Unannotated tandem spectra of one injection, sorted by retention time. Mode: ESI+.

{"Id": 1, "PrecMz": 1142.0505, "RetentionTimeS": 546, "data": [[535.2691, 9999], [607.2911, 6606], [536.2711, 3625], [608.2877, 3554], [609.2700, 1937], [537.2747, 1134], [534.2597, 795], [533.2557, 696], [610.2736, 571], [579.2383, 491]]}

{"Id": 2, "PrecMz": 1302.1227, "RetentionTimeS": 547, "data": [[651.2837, 9999], [652.2822, 3747], [535.2716, 1767], [1299.7593, 1243], [550.2489, 1185], [660.8137, 1185], [970.1276, 1088], [536.2722, 1048], [651.8517, 990], [649.4053, 951]]}

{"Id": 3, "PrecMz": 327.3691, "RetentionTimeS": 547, "data": [[251.1174, 9999], [273.1132, 2145], [252.1184, 1557], [229.0865, 1091], [260.1174, 941], [236.0932, 801], [222.0931, 655], [274.1386, 607], [215.0873, 539], [202.0979, 467]]}

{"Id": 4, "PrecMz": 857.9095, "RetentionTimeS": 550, "data": [[397.3220, 9999], [855.5281, 9401], [184.0788, 9105], [525.1857, 9105], [445.3020, 8952], [334.0806, 8206], [474.7627, 7761], [387.2643, 7460], [551.2432, 7460], [809.3876, 7460]]}

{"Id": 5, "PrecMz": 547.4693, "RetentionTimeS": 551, "data": [[501.2421, 9999], [523.2626, 9224], [487.2093, 9029], [504.2348, 8154], [164.1500, 5437], [521.2465, 5437], [221.1058, 5242], [202.0425, 5047], [185.1259, 4952], [493.2762, 4757]]}

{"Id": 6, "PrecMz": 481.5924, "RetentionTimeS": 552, "data": [[161.1353, 9999], [247.0400, 9999], [279.2025, 9410], [100.0421, 9215], [167.0050, 9215], [417.3359, 9215], [479.3574, 9215], [174.9823, 9021], [361.8315, 9021], [475.3142, 9021]]}

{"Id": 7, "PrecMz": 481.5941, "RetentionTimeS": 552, "data": [[353.1930, 9999], [479.3298, 9843], [443.2608, 9206], [302.1105, 9049], [221.1382, 8731], [305.3529, 8569], [463.2574, 8094], [166.0830, 7938], [478.3600, 7938], [150.1299, 7776]]}

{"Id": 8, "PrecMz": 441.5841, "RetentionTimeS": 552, "data": [[424.3773, 9999], [169.1279, 8504], [323.2330, 7586], [416.7627, 6899], [213.1860, 6095], [207.1026, 5978], [308.1864, 5634], [242.9877, 5404], [309.1303, 5286], [371.1105, 5286]]}

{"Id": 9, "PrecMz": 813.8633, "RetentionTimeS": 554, "data": [[403.2328, 9999], [636.4279, 9061], [811.4800, 8435], [600.3880, 8281], [785.5325, 8281], [475.2961, 8124], [241.1948, 7966], [269.9927, 7966], [511.2735, 7966], [318.1832, 7813]]}

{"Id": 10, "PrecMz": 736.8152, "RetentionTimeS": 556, "data": [[733.5596, 9999], [236.1449, 9259], [733.4893, 7778], [195.0753, 7408], [734.9345, 6911], [288.9289, 6541], [313.2802, 6419], [384.7312, 6419], [734.4822, 6419], [295.1275, 6297]]}

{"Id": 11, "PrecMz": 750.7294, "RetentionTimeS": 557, "data": [[709.3779, 9999], [710.3842, 4284], [711.3785, 4138], [712.3881, 1839], [747.4456, 1543], [748.4493, 1215], [708.9831, 1116], [236.1479, 1067], [713.3896, 1034], [738.4938, 969]]}

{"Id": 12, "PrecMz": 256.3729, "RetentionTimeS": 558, "data": [[254.0734, 9999], [238.2489, 9832], [159.0130, 8547], [215.1986, 8547], [227.1082, 8547], [197.0226, 8060], [136.0571, 7577], [165.0181, 7577], [137.0942, 7254], [189.1646, 6931]]}

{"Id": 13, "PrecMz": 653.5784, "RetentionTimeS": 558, "data": [[565.2448, 9999], [566.2479, 5680], [465.2262, 3738], [480.2481, 3170], [503.2438, 1814], [492.2013, 1341], [567.2552, 1231], [521.2524, 1214], [479.2422, 1183], [585.4294, 978]]}

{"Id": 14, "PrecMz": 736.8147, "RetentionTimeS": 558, "data": [[733.5391, 9999], [718.3967, 9618], [599.2246, 9423], [647.7438, 9423], [717.5169, 9423], [590.3293, 9228], [123.0780, 9041], [270.2223, 9041], [401.2781, 9041], [161.1025, 8847]]}

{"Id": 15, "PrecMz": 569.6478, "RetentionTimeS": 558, "data": [[294.9381, 9999], [567.4269, 8285], [503.3641, 6467], [566.2423, 5960], [543.2690, 5860], [201.1244, 5353], [355.9098, 5353], [565.8304, 5152], [158.9553, 5051], [314.2103, 4951]]}

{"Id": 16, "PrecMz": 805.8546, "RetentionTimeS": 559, "data": [[497.3082, 9999], [803.4955, 7969], [498.3102, 4511], [451.1878, 3007], [677.4030, 2744], [499.3137, 2669], [313.2655, 2519], [549.2649, 2519], [550.2637, 2481], [736.4821, 2218]]}

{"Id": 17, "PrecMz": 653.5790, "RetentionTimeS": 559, "data": [[565.2433, 9999], [465.2250, 5731], [566.2399, 5009], [651.2697, 2163], [650.4476, 1916], [480.2515, 1803], [479.2406, 1707], [184.1083, 1594], [580.2703, 1499], [537.2328, 1461]]}

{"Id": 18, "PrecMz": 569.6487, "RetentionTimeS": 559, "data": [[226.1554, 9999], [267.1723, 9999], [277.1713, 8710], [158.9652, 8221], [443.3551, 8221], [430.9077, 8063], [467.3180, 7904], [430.9366, 7739], [552.4612, 7739], [343.2272, 7415]]}

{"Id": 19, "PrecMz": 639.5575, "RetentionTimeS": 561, "data": [[552.2714, 9999], [465.2310, 8122], [535.2648, 8084], [637.2939, 7051], [503.2434, 6937], [579.2581, 6937], [466.2427, 5673], [451.2145, 4447], [538.2528, 3717], [551.2694, 3679]]}

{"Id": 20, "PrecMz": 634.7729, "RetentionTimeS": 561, "data": [[552.2740, 9999], [561.2524, 6152], [503.2402, 5898], [535.2720, 5395], [430.9165, 5229], [451.2186, 4685], [421.2347, 4057], [631.4459, 3808], [550.2594, 3640], [488.2076, 3598]]}

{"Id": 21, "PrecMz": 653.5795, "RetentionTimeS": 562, "data": [[565.2473, 9999], [566.2498, 4265], [465.2295, 2099], [521.2548, 2026], [480.2506, 1704], [503.2446, 1657], [567.2512, 1143], [479.2446, 1112], [466.2325, 768], [621.2751, 716]]}

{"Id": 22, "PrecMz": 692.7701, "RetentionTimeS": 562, "data": [[519.3313, 9999], [689.5083, 9153], [492.3988, 8167], [411.7463, 8024], [560.8730, 7603], [151.1097, 7465], [422.2991, 7321], [690.6240, 7182], [173.1321, 6757], [690.4668, 6618]]}

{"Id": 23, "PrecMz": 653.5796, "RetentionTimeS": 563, "data": [[565.2440, 9999], [566.2466, 4667], [465.2280, 3947], [503.2444, 1172], [580.2652, 1110], [567.2488, 936], [521.2559, 856], [480.2536, 842], [466.2325, 824], [522.2521, 813]]}

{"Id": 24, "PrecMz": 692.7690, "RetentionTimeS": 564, "data": [[160.8754, 9999], [689.4300, 9154], [304.1655, 8308], [240.2632, 8025], [385.2401, 7602], [322.1291, 7179], [409.2460, 6901], [125.0552, 6340], [187.1124, 6340], [289.9339, 6340]]}

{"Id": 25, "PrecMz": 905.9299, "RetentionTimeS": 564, "data": [[362.9192, 9999], [770.8668, 7669], [611.3382, 7374], [317.1723, 6405], [569.0875, 5628], [634.8839, 5628], [449.2327, 5340], [267.0459, 5144], [145.0993, 4756], [165.0873, 4756]]}

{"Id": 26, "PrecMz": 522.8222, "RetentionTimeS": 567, "data": [[479.2688, 9999], [228.0984, 8834], [320.8616, 8667], [273.2000, 8501], [275.1836, 8334], [149.0935, 7996], [259.0226, 7830], [153.0156, 7663], [231.7766, 7663], [214.1486, 7497]]}

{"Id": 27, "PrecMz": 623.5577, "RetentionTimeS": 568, "data": [[545.2545, 9999], [605.2740, 5785], [573.2479, 4504], [546.2565, 4500], [606.2795, 2596], [574.2533, 1898], [535.2700, 1543], [459.2159, 1340], [503.2442, 1303], [564.2699, 1105]]}

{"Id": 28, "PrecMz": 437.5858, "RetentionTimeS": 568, "data": [[393.0524, 9999], [269.1006, 9412], [189.0245, 8676], [181.0615, 8382], [195.0300, 7352], [105.0713, 7208], [361.2631, 7059], [265.1654, 6472], [291.0961, 6472], [367.0233, 6472]]}

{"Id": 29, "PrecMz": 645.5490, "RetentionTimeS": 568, "data": [[586.2520, 9999], [585.2383, 9214], [537.2256, 6629], [643.4020, 6629], [200.1646, 5123], [538.2414, 3976], [595.2293, 3976], [643.4467, 3976], [642.4653, 3797], [601.2801, 3494]]}

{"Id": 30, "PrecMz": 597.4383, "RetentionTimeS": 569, "data": [[494.1515, 9999], [595.1732, 7780], [496.1524, 6873], [595.2881, 6681], [497.1538, 3486], [495.1573, 2561], [552.1837, 2073], [570.1834, 2023], [550.1771, 1731], [549.2451, 1659]]}

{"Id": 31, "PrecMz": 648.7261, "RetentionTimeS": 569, "data": [[645.2708, 9999], [646.2680, 4619], [550.2565, 2125], [646.4270, 1915], [646.5026, 1915], [162.1316, 1759], [551.2086, 1733], [645.4271, 1653], [601.2289, 1575], [300.1761, 1365]]}

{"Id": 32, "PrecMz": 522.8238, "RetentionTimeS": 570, "data": [[214.1484, 9999], [520.3976, 9999], [351.3100, 8947], [175.1135, 8772], [520.4360, 8772], [295.2253, 8418], [435.3213, 8418], [509.3941, 8418], [475.2089, 8243], [484.2787, 8243]]}

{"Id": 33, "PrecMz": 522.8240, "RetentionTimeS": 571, "data": [[185.1732, 9999], [520.3113, 8890], [242.2619, 8733], [388.0777, 7937], [519.3221, 7937], [504.5060, 7618], [389.2428, 7304], [462.3488, 7304], [237.1601, 7142], [345.2421, 6985]]}

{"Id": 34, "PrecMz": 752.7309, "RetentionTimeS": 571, "data": [[710.3850, 9999], [709.3785, 9320], [711.3752, 5361], [712.3832, 1766], [693.3485, 1252], [713.3846, 1171], [353.2969, 1129], [749.4646, 1109], [162.9256, 1088], [412.3052, 1088]]}

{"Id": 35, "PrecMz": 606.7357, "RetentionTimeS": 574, "data": [[604.4177, 9999], [603.4056, 1182], [275.2288, 958], [290.1760, 958], [474.4229, 958], [343.3288, 911], [108.1114, 895], [246.1108, 878], [149.0899, 782], [252.2673, 782]]}

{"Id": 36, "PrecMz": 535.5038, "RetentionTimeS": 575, "data": [[533.2615, 9999], [436.2571, 6760], [447.2178, 5738], [433.1973, 4097], [448.2599, 4097], [448.2201, 3934], [434.2445, 3854], [435.2553, 3485], [509.2862, 3485], [507.2727, 3362]]}

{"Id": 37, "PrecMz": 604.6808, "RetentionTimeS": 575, "data": [[226.9499, 9999], [601.4579, 7553], [201.1151, 6169], [586.4645, 5747], [541.3901, 5636], [492.1394, 5530], [157.0986, 5319], [565.3691, 5319], [602.5048, 5319], [302.2549, 5213]]}

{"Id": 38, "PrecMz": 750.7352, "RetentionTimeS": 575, "data": [[709.3801, 9999], [711.3798, 5683], [710.3849, 4775], [712.3871, 2157], [226.9484, 1371], [748.4909, 1125], [255.1456, 1032], [184.0793, 970], [684.4365, 893], [695.3486, 893]]}

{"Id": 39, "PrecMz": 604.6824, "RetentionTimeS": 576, "data": [[602.4957, 9999], [602.4409, 5727], [572.2615, 5629], [188.1149, 5532], [283.1161, 5434], [371.7432, 5341], [431.3166, 5048], [485.5546, 5048], [193.1259, 4951], [262.2577, 4951]]}

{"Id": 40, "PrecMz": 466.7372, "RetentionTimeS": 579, "data": [[242.2792, 9999], [332.8180, 9874], [156.1387, 7950], [180.9997, 6666], [464.3431, 6666], [121.0986, 6284], [258.9066, 6284], [449.3333, 6284], [254.0500, 6155], [323.9872, 6155]]}

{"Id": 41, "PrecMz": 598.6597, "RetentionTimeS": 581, "data": [[595.4700, 9999], [596.4055, 8925], [595.3816, 7976], [226.9558, 7496], [474.0424, 7142], [323.1319, 7022], [596.4701, 6902], [335.2512, 6548], [511.8172, 6428], [595.9340, 6308]]}

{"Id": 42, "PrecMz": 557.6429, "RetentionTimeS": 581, "data": [[220.9335, 9999], [555.4863, 9189], [358.6503, 8378], [185.1270, 7433], [216.9184, 6353], [283.2794, 6353], [368.1981, 6353], [555.2894, 6353], [288.9271, 6218], [159.0802, 6083]]}

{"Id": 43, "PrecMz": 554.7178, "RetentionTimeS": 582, "data": [[272.2568, 9999], [552.4128, 8958], [551.6284, 7293], [144.0793, 6458], [313.1342, 6146], [523.5658, 5208], [104.9651, 5000], [430.2334, 4897], [265.2143, 4688], [169.0731, 4582]]}

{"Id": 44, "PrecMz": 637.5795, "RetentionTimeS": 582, "data": [[545.2505, 9999], [546.2610, 4274], [547.2692, 4080], [564.2738, 3717], [597.4036, 3633], [573.2479, 3270], [501.2261, 2735], [503.2442, 2735], [535.2665, 2713], [226.9503, 2671]]}

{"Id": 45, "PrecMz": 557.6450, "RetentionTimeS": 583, "data": [[554.3802, 9999], [554.4745, 7600], [95.0502, 7331], [328.2023, 7331], [287.1541, 6933], [450.2687, 6933], [224.1304, 6798], [427.3121, 6798], [143.0850, 6532], [436.4094, 5865]]}

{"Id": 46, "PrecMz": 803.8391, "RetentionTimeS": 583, "data": [[497.3073, 9999], [226.9473, 2836], [313.2773, 1773], [184.0700, 1655], [759.4424, 1560], [800.5068, 1442], [498.3058, 1418], [666.5020, 1418], [265.1782, 1300], [329.1813, 1300]]}

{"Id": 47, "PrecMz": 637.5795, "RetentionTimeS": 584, "data": [[545.2542, 9999], [535.2680, 3034], [546.2573, 2298], [573.2486, 2103], [547.2601, 2065], [565.2793, 2019], [619.2919, 2019], [564.2718, 1591], [591.2545, 1544], [486.2137, 1303]]}

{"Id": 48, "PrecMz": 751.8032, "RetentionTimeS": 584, "data": [[709.3800, 9999], [711.3802, 6551], [710.3849, 4982], [712.3820, 2467], [691.4442, 1454], [693.3576, 1438], [314.2748, 1389], [749.5094, 1127], [692.4608, 1062], [587.4623, 1045]]}

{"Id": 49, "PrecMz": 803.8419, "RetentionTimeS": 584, "data": [[497.3055, 9999], [498.3100, 5701], [313.2648, 4117], [303.0697, 3486], [719.4440, 3168], [227.0863, 3031], [205.1337, 2851], [107.0878, 2760], [801.5048, 2760], [495.2874, 2488]]}

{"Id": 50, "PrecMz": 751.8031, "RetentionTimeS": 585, "data": [[709.3791, 9999], [710.3809, 5473], [711.3795, 5473], [712.3792, 3355], [749.5257, 1737], [692.4496, 1086], [749.4736, 1009], [277.1382, 879], [587.4693, 858], [732.5095, 858]]}

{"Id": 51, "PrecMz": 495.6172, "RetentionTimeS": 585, "data": [[158.9612, 9999], [493.5504, 7322], [259.9514, 6899], [219.1829, 6758], [366.3445, 6758], [486.2724, 6617], [323.2247, 6475], [445.3879, 6475], [381.8151, 6334], [492.5056, 6334]]}

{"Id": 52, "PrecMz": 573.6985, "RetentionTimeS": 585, "data": [[272.2640, 9999], [554.4684, 7054], [247.0434, 5790], [367.6902, 5790], [118.0697, 5686], [163.1123, 5263], [179.1799, 5263], [183.1127, 5158], [148.0738, 4845], [372.2333, 4740]]}

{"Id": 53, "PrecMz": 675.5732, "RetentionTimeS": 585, "data": [[588.2670, 9999], [565.2768, 8991], [587.2601, 8418], [584.2352, 5621], [604.5005, 4587], [573.2455, 4163], [566.2743, 3434], [529.2519, 2917], [501.2263, 2886], [585.2328, 2491]]}

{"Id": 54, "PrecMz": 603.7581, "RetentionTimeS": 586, "data": [[586.4508, 9999], [288.9269, 9184], [570.4509, 9050], [189.1556, 7970], [210.1196, 7296], [459.2216, 6756], [601.3427, 6756], [165.0940, 6351], [459.7378, 6351], [601.4354, 6216]]}

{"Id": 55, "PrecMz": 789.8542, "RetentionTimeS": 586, "data": [[787.4988, 9999], [652.4746, 9820], [497.3086, 8066], [787.3755, 6579], [313.2675, 6492], [786.0439, 6225], [709.3817, 5702], [407.2415, 5000], [353.2553, 4823], [376.1595, 4823]]}

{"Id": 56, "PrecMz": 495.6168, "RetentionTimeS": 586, "data": [[288.9204, 9999], [226.9481, 9416], [479.3830, 6795], [493.3489, 5241], [263.2764, 5049], [279.2383, 5049], [476.2547, 5049], [460.7628, 4950], [470.2291, 4950], [492.5547, 4950]]}

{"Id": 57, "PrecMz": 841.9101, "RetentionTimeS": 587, "data": [[180.0935, 9999], [837.5818, 9468], [226.9469, 8943], [566.9023, 7995], [363.9342, 7894], [839.4745, 6523], [345.1718, 6418], [529.1264, 6210], [838.7496, 5894], [49.0324, 5682]]}

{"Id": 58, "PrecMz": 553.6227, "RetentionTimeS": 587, "data": [[551.2627, 9999], [543.3784, 1461], [551.3732, 1319], [417.2574, 1230], [550.6373, 1230], [254.2882, 1158], [493.2426, 1123], [394.3512, 1088], [301.1939, 1016], [551.6321, 998]]}

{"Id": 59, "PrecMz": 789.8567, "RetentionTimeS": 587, "data": [[787.3680, 9999], [787.5052, 6449], [164.1164, 6074], [497.3205, 5047], [758.5129, 4767], [183.0617, 4580], [503.2463, 4580], [367.3091, 4487], [243.1919, 4392], [423.2907, 4392]]}

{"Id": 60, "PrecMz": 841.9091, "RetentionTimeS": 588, "data": [[226.9499, 9999], [329.1765, 7021], [839.5207, 6914], [702.8734, 6807], [569.7877, 6597], [839.4791, 6597], [145.0914, 6490], [810.3924, 6170], [459.2861, 5957], [402.1621, 5743]]}

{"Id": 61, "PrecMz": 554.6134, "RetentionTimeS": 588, "data": [[551.2656, 9999], [552.2668, 9329], [551.6284, 5775], [168.0476, 2488], [501.2262, 2355], [156.1375, 2310], [447.3559, 2310], [544.3901, 2310], [552.6464, 2266], [109.1008, 2221]]}

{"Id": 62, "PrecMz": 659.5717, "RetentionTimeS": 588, "data": [[585.2440, 9999], [586.2504, 8572], [641.2848, 8297], [521.1948, 7617], [613.2358, 7073], [642.2807, 7073], [657.4641, 6123], [569.2499, 5510], [615.2960, 5375], [609.2642, 5308]]}

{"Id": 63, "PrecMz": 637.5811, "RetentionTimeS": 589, "data": [[545.2541, 9999], [619.2908, 6369], [559.2704, 4633], [546.2571, 3992], [573.2480, 3653], [560.2728, 2616], [620.2929, 2281], [574.2512, 1861], [587.2652, 1646], [535.2698, 1317]]}

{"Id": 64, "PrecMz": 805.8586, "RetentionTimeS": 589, "data": [[677.4221, 9999], [497.3083, 7696], [759.4595, 7606], [569.3284, 7538], [678.4227, 5978], [760.4689, 4816], [787.4897, 3916], [718.4611, 3519], [498.3119, 3309], [301.0882, 2825]]}

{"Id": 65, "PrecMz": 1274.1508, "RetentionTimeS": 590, "data": [[637.2983, 9999], [638.3036, 5449], [659.2832, 1816], [619.2887, 1727], [660.2894, 1066], [639.3044, 916], [638.1790, 766], [643.4579, 751], [757.3117, 751], [554.3652, 735]]}

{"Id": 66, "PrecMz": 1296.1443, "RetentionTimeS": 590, "data": [[659.2836, 9999], [660.2852, 5610], [637.3045, 1817], [661.2882, 1225], [749.2508, 922], [638.3115, 738], [1292.6117, 659], [313.0598, 632], [657.2708, 606], [664.4630, 606]]}

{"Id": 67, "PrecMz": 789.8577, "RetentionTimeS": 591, "data": [[497.3105, 9999], [533.2668, 6636], [498.3080, 4529], [534.2667, 3048], [315.1907, 2698], [313.2701, 2606], [517.2766, 1718], [787.4889, 1552], [226.9513, 1497], [184.0717, 1386]]}

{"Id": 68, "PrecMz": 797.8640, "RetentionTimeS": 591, "data": [[794.4910, 9999], [313.2721, 9554], [795.5022, 6442], [184.0767, 5000], [314.2726, 4821], [587.4682, 3740], [237.1616, 3424], [795.5984, 2974], [257.2475, 2613], [473.1847, 2522]]}

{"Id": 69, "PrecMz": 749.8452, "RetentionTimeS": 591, "data": [[709.3781, 9999], [587.4651, 6020], [313.2713, 5834], [710.3815, 4550], [711.3826, 3755], [712.3774, 2059], [747.4988, 2025], [216.1383, 1786], [257.1873, 1535], [588.4697, 1535]]}

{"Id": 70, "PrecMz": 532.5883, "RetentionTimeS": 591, "data": [[508.2790, 9999], [507.2750, 8454], [395.2206, 7622], [447.2292, 6903], [521.8673, 6786], [530.3769, 6430], [321.9774, 6312], [471.8179, 5953], [500.7491, 5953], [464.4301, 5715]]}

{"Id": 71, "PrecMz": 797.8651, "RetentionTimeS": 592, "data": [[313.2752, 9999], [795.5081, 5895], [794.4927, 4675], [587.4796, 3455], [219.1703, 3372], [314.2747, 3252], [329.1382, 3252], [320.8587, 2926], [531.3987, 2926], [793.4790, 2886]]}

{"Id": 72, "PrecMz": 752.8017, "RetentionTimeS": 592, "data": [[709.3767, 9999], [711.3781, 8448], [710.3803, 7095], [537.3408, 6056], [563.3517, 4828], [587.4686, 4099], [216.1432, 2485], [712.3801, 2437], [692.4767, 2081], [538.3430, 2034]]}

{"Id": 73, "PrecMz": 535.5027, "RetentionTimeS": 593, "data": [[507.2726, 9999], [435.2534, 8179], [533.3694, 7768], [532.3532, 7468], [447.2155, 7060], [532.8586, 6882], [462.3056, 4177], [435.2205, 4058], [261.1592, 3884], [533.2465, 3706]]}

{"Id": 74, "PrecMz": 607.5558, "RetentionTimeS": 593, "data": [[547.2682, 9999], [314.2760, 9090], [330.2855, 7817], [226.9483, 7181], [605.5013, 6090], [460.2212, 5999], [267.1909, 5818], [605.4146, 5727], [533.2425, 5090], [535.4937, 4909]]}

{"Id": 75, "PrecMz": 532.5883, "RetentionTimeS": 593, "data": [[507.2724, 9999], [226.9562, 7131], [435.2545, 6174], [447.2293, 4849], [530.4276, 4410], [491.3097, 4264], [306.1174, 4115], [529.4149, 3823], [529.8815, 3674], [336.2465, 3601]]}

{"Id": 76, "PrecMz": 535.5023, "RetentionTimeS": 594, "data": [[532.3553, 9999], [532.8563, 9999], [447.2133, 9392], [533.3594, 9392], [436.2587, 9214], [507.2729, 8910], [435.2541, 5394], [533.2460, 5091], [462.2485, 3819], [466.6632, 3456]]}

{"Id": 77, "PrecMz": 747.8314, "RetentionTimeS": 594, "data": [[709.3810, 9999], [313.2727, 7724], [587.4644, 6205], [710.3841, 4194], [711.3782, 3420], [131.0825, 3049], [257.1892, 2524], [314.2716, 2492], [585.4576, 2353], [331.2283, 1935]]}

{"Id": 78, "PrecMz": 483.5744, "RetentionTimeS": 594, "data": [[481.3179, 9999], [466.4264, 9364], [480.5724, 7361], [480.5396, 7273], [481.2538, 6274], [208.2071, 5270], [431.4203, 4908], [377.2220, 4544], [128.0700, 4453], [411.2191, 4271]]}

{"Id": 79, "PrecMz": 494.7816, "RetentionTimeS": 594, "data": [[269.6983, 9999], [171.1156, 9319], [309.1891, 7966], [491.4470, 7966], [310.3203, 7797], [205.0826, 7454], [294.9348, 7454], [457.4033, 7454], [158.9587, 7285], [462.0110, 7285]]}

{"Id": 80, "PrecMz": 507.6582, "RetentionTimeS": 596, "data": [[505.3902, 9999], [505.3484, 9468], [406.7770, 6911], [135.0583, 6487], [244.1303, 5743], [495.0361, 5743], [373.2062, 5637], [232.1281, 5212], [505.2445, 5212], [249.1582, 5106]]}

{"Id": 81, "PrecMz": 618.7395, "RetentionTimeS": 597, "data": [[450.3181, 9999], [451.3232, 5750], [392.2699, 5000], [420.3133, 3893], [390.2940, 3847], [616.5309, 3583], [150.0631, 3185], [404.3174, 2963], [346.3601, 2433], [209.1147, 2345]]}

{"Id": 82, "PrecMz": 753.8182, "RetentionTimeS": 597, "data": [[709.3813, 9999], [710.3820, 8583], [711.3842, 7072], [712.3839, 3956], [588.4712, 2563], [750.5264, 2505], [314.2726, 1912], [587.4715, 1721], [618.4750, 1721], [751.4874, 1606]]}

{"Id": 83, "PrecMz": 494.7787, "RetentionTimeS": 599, "data": [[226.9439, 9999], [453.7936, 6959], [476.1418, 5781], [492.3472, 5389], [381.2946, 5292], [492.3029, 5097], [362.9365, 4802], [467.1747, 4802], [471.7954, 4704], [235.1113, 4409]]}

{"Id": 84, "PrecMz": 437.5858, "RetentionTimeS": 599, "data": [[434.3963, 9999], [435.3949, 8069], [387.6934, 7730], [262.9051, 6932], [251.2006, 6478], [316.1344, 6478], [114.0526, 6025], [159.0676, 6025], [412.7213, 6025], [93.0664, 5910]]}

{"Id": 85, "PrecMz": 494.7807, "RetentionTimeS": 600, "data": [[492.5519, 9999], [226.9517, 8433], [379.2806, 7654], [312.8315, 7185], [436.4800, 7185], [357.1467, 6716], [394.3352, 6716], [454.3440, 6716], [485.3341, 6716], [298.3515, 6561]]}

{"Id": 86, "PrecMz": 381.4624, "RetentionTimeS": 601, "data": [[180.0829, 9999], [289.7262, 9853], [225.0611, 8084], [137.1288, 7499], [347.7123, 7203], [131.0871, 6911], [282.8713, 6765], [202.0930, 6615], [293.0686, 6469], [299.8695, 6469]]}

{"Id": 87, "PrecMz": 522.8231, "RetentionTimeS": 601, "data": [[519.3608, 9999], [270.3108, 7374], [290.2412, 6875], [252.8752, 6248], [271.3184, 6125], [520.5702, 6125], [318.9395, 5876], [298.3484, 5749], [161.1324, 5626], [205.0086, 5626]]}

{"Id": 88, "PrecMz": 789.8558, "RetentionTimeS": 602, "data": [[787.4964, 9999], [497.3084, 4751], [498.3135, 1288], [313.2708, 950], [533.2723, 925], [499.3072, 841], [786.5277, 579], [569.3196, 477], [315.1895, 433], [534.2802, 386]]}

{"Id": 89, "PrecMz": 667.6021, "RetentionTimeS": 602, "data": [[566.2879, 9999], [567.2922, 4122], [479.2440, 3575], [565.2800, 2993], [551.2637, 2961], [593.2757, 2841], [664.4161, 2369], [507.2767, 2281], [549.2842, 2127], [665.4232, 1907]]}

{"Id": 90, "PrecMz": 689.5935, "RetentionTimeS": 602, "data": [[587.2621, 9999], [584.2371, 4360], [588.2659, 3728], [565.2793, 2566], [573.2437, 2313], [585.2512, 1934], [566.2808, 1833], [589.2740, 1833], [555.2327, 1706], [615.2555, 1618]]}

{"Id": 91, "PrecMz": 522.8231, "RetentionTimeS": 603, "data": [[432.3289, 9999], [337.2804, 8794], [452.1711, 8621], [184.9215, 8444], [254.1424, 8444], [448.2994, 8444], [520.5821, 8444], [519.4176, 8271], [200.8615, 7927], [271.1185, 7927]]}

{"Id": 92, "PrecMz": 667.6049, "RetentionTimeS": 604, "data": [[566.2864, 9999], [479.2444, 4386], [664.4231, 3592], [567.2907, 3535], [565.2817, 2942], [665.4258, 2309], [551.2640, 2071], [561.2434, 1922], [507.2730, 1857], [593.2737, 1502]]}

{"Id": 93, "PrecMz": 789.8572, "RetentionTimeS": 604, "data": [[787.4948, 9999], [497.3076, 5189], [533.2692, 2441], [313.1745, 1542], [517.2744, 1128], [498.3128, 1105], [531.2516, 1082], [532.2582, 1070], [627.4677, 979], [313.2729, 898]]}

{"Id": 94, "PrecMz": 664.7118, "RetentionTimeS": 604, "data": [[566.2861, 9999], [565.2776, 5556], [567.2905, 5097], [479.2426, 5019], [551.2622, 3540], [593.2757, 2885], [450.2895, 2038], [594.2754, 2038], [537.2470, 1993], [507.2750, 1775]]}

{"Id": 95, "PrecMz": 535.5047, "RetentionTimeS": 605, "data": [[434.2422, 9999], [507.2820, 7936], [435.2523, 7859], [447.2182, 7325], [520.4760, 5723], [533.3364, 4807], [313.9570, 4502], [395.7965, 4196], [492.0927, 4196], [234.1225, 4122]]}

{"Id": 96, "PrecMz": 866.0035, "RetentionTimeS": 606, "data": [[795.5334, 9999], [726.4821, 9540], [862.7025, 9388], [465.2167, 8616], [619.4306, 8616], [440.2355, 7998], [501.2678, 7539], [641.5137, 7386], [423.1490, 6924], [320.8637, 6768]]}

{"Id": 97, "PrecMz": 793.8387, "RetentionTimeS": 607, "data": [[790.5163, 9999], [791.5225, 7649], [517.2737, 6631], [518.2818, 4226], [534.2708, 3530], [333.2409, 3476], [226.9561, 3155], [326.2133, 2941], [127.0420, 2888], [147.0842, 2834]]}

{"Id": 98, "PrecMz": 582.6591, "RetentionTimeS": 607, "data": [[158.9612, 9999], [430.9095, 8620], [273.2141, 7249], [564.4891, 6874], [294.2462, 6749], [468.4627, 6374], [186.1235, 6249], [510.2260, 6249], [501.2584, 6124], [175.1491, 5999]]}

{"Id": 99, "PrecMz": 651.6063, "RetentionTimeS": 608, "data": [[559.2711, 9999], [649.4651, 5934], [503.2426, 4199], [560.2665, 3710], [577.2747, 2933], [561.2775, 2844], [549.2866, 2733], [579.2916, 2622], [531.2347, 2378], [648.5130, 2355]]}

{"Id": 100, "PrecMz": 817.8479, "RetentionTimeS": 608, "data": [[515.2614, 9999], [543.2875, 6192], [815.5144, 5270], [226.9500, 4517], [184.0714, 2802], [815.6149, 2677], [693.5933, 2259], [786.5446, 2217], [243.0784, 2176], [495.3151, 2176]]}

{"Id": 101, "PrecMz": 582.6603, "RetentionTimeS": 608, "data": [[562.4949, 9999], [540.8402, 6703], [580.4586, 6597], [447.2979, 6485], [330.8694, 6154], [303.2014, 6042], [330.0736, 6042], [510.0910, 5605], [145.0664, 5274], [226.9594, 5165]]}

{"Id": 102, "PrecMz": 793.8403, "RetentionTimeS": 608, "data": [[491.2631, 9999], [307.2261, 4157], [517.2780, 4117], [203.1450, 3198], [543.2911, 3162], [544.2916, 3162], [791.5207, 2500], [490.2265, 2464], [457.2381, 2427], [217.1917, 2389]]}

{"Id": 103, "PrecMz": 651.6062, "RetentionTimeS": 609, "data": [[559.2686, 9999], [560.2749, 3905], [633.3043, 3430], [587.2641, 2822], [634.3052, 2761], [648.5351, 2006], [588.2678, 1800], [561.2729, 1776], [503.2400, 1678], [579.2939, 1654]]}

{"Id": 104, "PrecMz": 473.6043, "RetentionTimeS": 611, "data": [[417.2590, 9999], [336.9266, 8985], [390.3591, 7717], [471.2008, 7717], [361.1938, 7213], [337.8550, 7086], [270.9752, 6329], [306.1429, 6202], [312.8254, 6202], [309.3054, 5949]]}

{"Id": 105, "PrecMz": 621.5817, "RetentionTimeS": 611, "data": [[547.2631, 9999], [549.2847, 4801], [618.4663, 4640], [461.2296, 3688], [548.2735, 3411], [405.2627, 3373], [619.4546, 3214], [460.2242, 2976], [535.2318, 2935], [147.1009, 2301]]}

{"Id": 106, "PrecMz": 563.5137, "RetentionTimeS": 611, "data": [[503.2445, 9999], [536.2723, 7539], [535.2679, 6382], [504.2506, 4287], [477.2263, 4213], [421.2365, 3769], [226.9503, 3228], [476.2150, 3154], [362.9213, 2881], [561.3866, 2662]]}

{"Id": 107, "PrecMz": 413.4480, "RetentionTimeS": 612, "data": [[410.4711, 9999], [411.4740, 6809], [301.1425, 4611], [371.1633, 4567], [411.3131, 3577], [226.8060, 3188], [397.2501, 2801], [189.8036, 2456], [261.1511, 2456], [173.1271, 2242]]}

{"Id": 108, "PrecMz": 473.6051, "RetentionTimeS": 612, "data": [[305.1304, 9999], [417.2546, 9860], [361.1918, 7212], [249.0648, 6114], [362.1945, 3882], [418.2584, 3606], [471.3216, 3516], [306.1314, 3197], [244.2619, 2373], [153.0660, 2191]]}

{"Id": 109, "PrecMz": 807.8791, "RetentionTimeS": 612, "data": [[413.2676, 9999], [414.2684, 6533], [805.5083, 3834], [415.2724, 2760], [497.3109, 1848], [682.4315, 1798], [681.4130, 1556], [495.2983, 1543], [569.3308, 1442], [158.9639, 1189]]}

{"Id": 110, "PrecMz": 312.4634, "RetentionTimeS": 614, "data": [[159.9689, 9999], [130.1175, 9799], [174.1578, 9598], [102.0886, 9198], [195.0871, 8396], [259.8730, 8396], [98.9891, 7795], [164.1383, 7795], [282.1937, 7000]]}

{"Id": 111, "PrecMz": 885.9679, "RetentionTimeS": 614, "data": [[495.2974, 9999], [413.2640, 3940], [494.5632, 2121], [496.3019, 1616], [200.9532, 1413], [883.6014, 1255], [414.2700, 1154], [411.4707, 1140], [495.5640, 1125], [882.5572, 952]]}

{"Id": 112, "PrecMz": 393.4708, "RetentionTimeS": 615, "data": [[149.0225, 9999], [150.0267, 2055], [167.0324, 1244], [158.9613, 1091], [77.0950, 839], [126.0214, 825], [391.2529, 685], [266.2762, 671], [117.0679, 643], [147.1157, 629]]}

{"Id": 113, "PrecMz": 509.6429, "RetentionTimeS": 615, "data": [[507.4379, 9999], [439.1583, 538], [507.3702, 483], [506.3428, 435], [425.8296, 428], [492.5467, 421], [306.8958, 379], [371.1568, 379], [284.3032, 352], [489.3810, 352]]}

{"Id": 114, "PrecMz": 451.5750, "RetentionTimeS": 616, "data": [[413.2645, 9999], [449.2405, 3055], [292.0758, 2888], [270.0428, 2833], [449.3628, 2833], [431.8660, 2722], [179.1534, 2389], [435.0771, 2389], [113.0890, 2278], [432.8760, 2278]]}

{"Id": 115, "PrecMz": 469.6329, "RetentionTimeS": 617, "data": [[466.5338, 9999], [467.5366, 8818], [377.3723, 1507], [189.1408, 1143], [451.4195, 844], [360.3260, 805], [467.4040, 792], [213.1931, 740], [321.3332, 740], [466.8277, 740]]}

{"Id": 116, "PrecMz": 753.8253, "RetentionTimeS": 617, "data": [[709.4996, 9999], [711.3774, 5872], [709.3828, 4894], [710.5109, 4877], [710.3778, 3866], [712.3776, 3362], [413.2673, 3082], [751.5188, 2195], [711.5068, 1829], [431.2693, 1724]]}

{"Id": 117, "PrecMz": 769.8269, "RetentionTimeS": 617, "data": [[491.2581, 9999], [432.3713, 4930], [520.2969, 4278], [767.5458, 4045], [431.2974, 3489], [215.1789, 3396], [362.9228, 3303], [337.2560, 3256], [492.2784, 3023], [360.3265, 2837]]}

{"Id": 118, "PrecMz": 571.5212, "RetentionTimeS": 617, "data": [[569.3150, 9999], [569.4955, 6265], [553.4260, 6162], [535.4629, 5558], [235.1334, 5253], [241.1404, 5253], [529.3976, 4951], [191.0338, 4749], [186.9116, 4344], [569.3578, 3941]]}

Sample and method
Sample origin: Cyanobacteria
Instrument: maXis
Preparation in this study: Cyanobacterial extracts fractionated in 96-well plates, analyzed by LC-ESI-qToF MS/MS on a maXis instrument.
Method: LC-ESI-qToF MS/MS, maXis
Project: Cyanobacteria
Accession: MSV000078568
